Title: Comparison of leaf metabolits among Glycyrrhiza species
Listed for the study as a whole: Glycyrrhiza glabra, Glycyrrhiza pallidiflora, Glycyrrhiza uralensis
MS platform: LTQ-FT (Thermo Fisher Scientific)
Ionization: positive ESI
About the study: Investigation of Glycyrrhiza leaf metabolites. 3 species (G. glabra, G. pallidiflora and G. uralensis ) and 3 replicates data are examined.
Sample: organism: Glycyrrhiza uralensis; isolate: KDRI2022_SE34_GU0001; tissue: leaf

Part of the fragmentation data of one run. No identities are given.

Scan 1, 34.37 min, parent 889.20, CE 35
303.18 999
321.14 131
338.54 44
339.19 219
345.05 211
369.20 57
411.09 109
425.10 232
515.06 45
533.10 109
551.09 404
593.09 42
640.91 991
682.86 40
727.13 59
852.96 43
871.08 91

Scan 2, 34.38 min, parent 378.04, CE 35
309.96 999

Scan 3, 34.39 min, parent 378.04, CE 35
309.94 999

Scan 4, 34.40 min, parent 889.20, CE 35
303.10 999
321.09 143
327.15 41
339.15 234
345.07 244
369.21 50
411.17 112
425.05 279
533.06 136
550.96 374
640.33 192
640.97 908
682.91 43
726.48 48
727.29 57
844.16 48
845.35 119
870.37 47
871.10 99

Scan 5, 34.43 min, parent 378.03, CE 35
309.95 999

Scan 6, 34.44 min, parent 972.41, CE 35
351.33 58
383.12 99
393.16 141
407.28 141
417.26 109
419.33 59
435.30 62
449.24 221
473.23 118
491.21 81
527.17 69
539.19 107
577.26 84
595.18 237
613.24 196
631.09 999
775.24 188
776.30 65
809.32 65
927.33 219
928.35 199
954.33 57

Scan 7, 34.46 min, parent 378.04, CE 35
309.97 999

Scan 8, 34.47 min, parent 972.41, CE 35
383.31 105
393.29 141
407.29 124
417.18 88
449.21 222
473.28 126
491.31 69
539.25 84
557.28 64
577.19 94
595.26 232
613.26 247
614.31 68
631.06 999
775.18 310
776.26 73
809.11 139
810.39 130
927.40 350
928.34 289
953.39 120
954.28 81

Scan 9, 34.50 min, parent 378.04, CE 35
309.98 999

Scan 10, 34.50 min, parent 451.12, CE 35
163.12 96
245.09 125
287.14 230
288.16 117
289.02 520
329.20 269
331.23 135
349.18 113
365.32 139
370.01 125
378.69 219
389.31 159
391.16 104
393.28 91
396.67 115
406.46 130
407.26 999
409.27 160
415.12 124
421.12 118
423.31 192
433.16 919

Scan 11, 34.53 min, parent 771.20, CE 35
529.03 112
547.04 248
565.02 161
571.01 101
613.04 100
699.03 84
717.05 217
735.05 999
752.98 838

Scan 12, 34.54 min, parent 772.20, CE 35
397.12 415
507.33 102
547.28 151
548.10 228
566.13 170
574.22 106
575.29 108
591.31 396
592.40 114
608.66 102
609.32 446
610.31 130
685.38 272
686.24 129
718.10 251
727.32 496
728.41 158
735.57 494
736.18 999
741.36 147
753.51 792
754.15 760
